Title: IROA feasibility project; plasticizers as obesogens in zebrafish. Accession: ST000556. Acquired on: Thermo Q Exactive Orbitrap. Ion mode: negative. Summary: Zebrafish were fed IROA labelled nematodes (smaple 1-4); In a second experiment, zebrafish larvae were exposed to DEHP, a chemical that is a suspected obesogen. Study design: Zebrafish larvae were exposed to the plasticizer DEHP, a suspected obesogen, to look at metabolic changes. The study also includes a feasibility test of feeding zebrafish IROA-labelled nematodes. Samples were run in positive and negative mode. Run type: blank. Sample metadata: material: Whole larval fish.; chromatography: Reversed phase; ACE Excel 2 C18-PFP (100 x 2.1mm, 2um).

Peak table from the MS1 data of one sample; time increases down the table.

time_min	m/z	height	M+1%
9.01	231.124	4.2e4	12
9.02	333.154	3.5e4	15
9.02	112.979	1.7e4	-
9.02	241.038	2.8e4	-
9.02	429.210	2.0e4	25
9.02	223.028	1.8e4	-
9.02	253.108	1.8e4	-
9.03	173.082	7.2e4	9
9.04	241.107	2.4e4	-
9.04	363.203	1.9e4	-
9.05	317.161	4.8e4	15
9.05	92.025	4.0e4	-
9.05	85.004	1.5e5	-
9.05	305.161	3.4e4	19
9.06	155.071	2.8e4	-
9.06	239.093	2.0e4	-
9.08	231.087	2.7e4	-
9.09	78.958	1.8e4	-
9.09	199.097	1.4e5	11
9.09	267.085	1.7e4	-
9.11	215.093	2.1e4	-
9.11	92.025	4.3e4	-
9.12	112.998	6.8e4	-
9.12	375.201	2.8e4	20
9.13	391.197	2.2e4	26
9.13	85.004	1.3e5	-
9.13	149.024	4.0e4	-
9.13	219.893	1.9e4	-
9.14	178.949	6.5e4	-
9.14	160.976	1.8e4	-
9.15	93.007	4.0e4	-
9.15	234.096	2.7e4	20
9.15	299.113	2.0e4	15
9.15	440.888	1.7e4	-
9.16	305.161	4.9e4	17
9.16	242.114	4.7e4	-
9.16	341.138	1.9e4	-
9.17	310.930	7.9e4	-
9.18	92.025	3.7e4	-
9.18	363.203	2.8e4	24
9.18	227.092	2.5e4	-
9.18	164.035	2.4e4	-
9.18	92.928	2.0e4	-
9.18	379.196	1.9e4	15
9.18	359.172	1.8e4	-
9.18	395.191	1.8e4	-
9.19	241.108	3.2e4	-
9.19	321.154	2.7e4	20
9.19	273.134	2.6e4	11
9.19	251.130	2.1e4	-
9.20	88.003	5.6e4	-
9.20	319.131	5.8e4	19
9.21	113.061	1.9e4	-
9.21	143.071	1.7e4	-
9.21	112.040	1.8e4	-
9.22	252.137	2.7e4	-
9.23	243.124	7.5e4	18
9.23	112.989	5.5e4	-
9.23	253.145	3.2e4	-
9.24	85.004	1.4e5	-
9.24	271.050	7.8e4	11
9.24	277.066	5.7e4	11
9.24	125.097	3.1e4	-
9.25	347.123	7.6e4	21
9.25	339.037	2.3e4	-
9.26	361.139	6.8e4	23
9.27	163.116	4.1e4	-
9.27	239.091	2.7e4	-
9.27	151.040	2.2e4	-
9.28	104.954	7.6e4	-
9.28	92.025	4.2e4	-
9.28	315.146	2.3e4	12
9.29	275.115	1.9e4	-
9.29	85.004	1.4e5	4
9.29	92.025	3.8e4	-
9.30	171.103	8.3e4	10
9.30	112.989	5.9e4	-
9.31	229.107	2.3e4	-
9.31	179.035	3.3e4	-
9.32	231.124	2.1e4	-
9.32	391.198	1.8e4	-
9.32	145.087	6.4e4	11
9.32	78.958	1.7e4	-
9.34	259.119	1.0e5	15
9.34	327.107	1.8e4	-
9.34	206.033	2.8e4	23
9.35	249.032	3.6e4	15
9.36	273.134	3.0e4	16
9.37	241.038	1.9e4	-
9.38	199.097	5.9e4	11
9.38	243.124	3.7e4	-
9.39	258.916	1.7e4	-
9.41	363.202	1.8e4	-
9.42	92.025	4.4e4	-
9.43	236.097	3.9e4	8
9.43	90.998	2.6e4	-
9.43	283.080	2.2e4	-
9.44	215.092	1.4e5	11
9.44	229.144	2.8e4	10
9.44	173.082	1.8e4	-
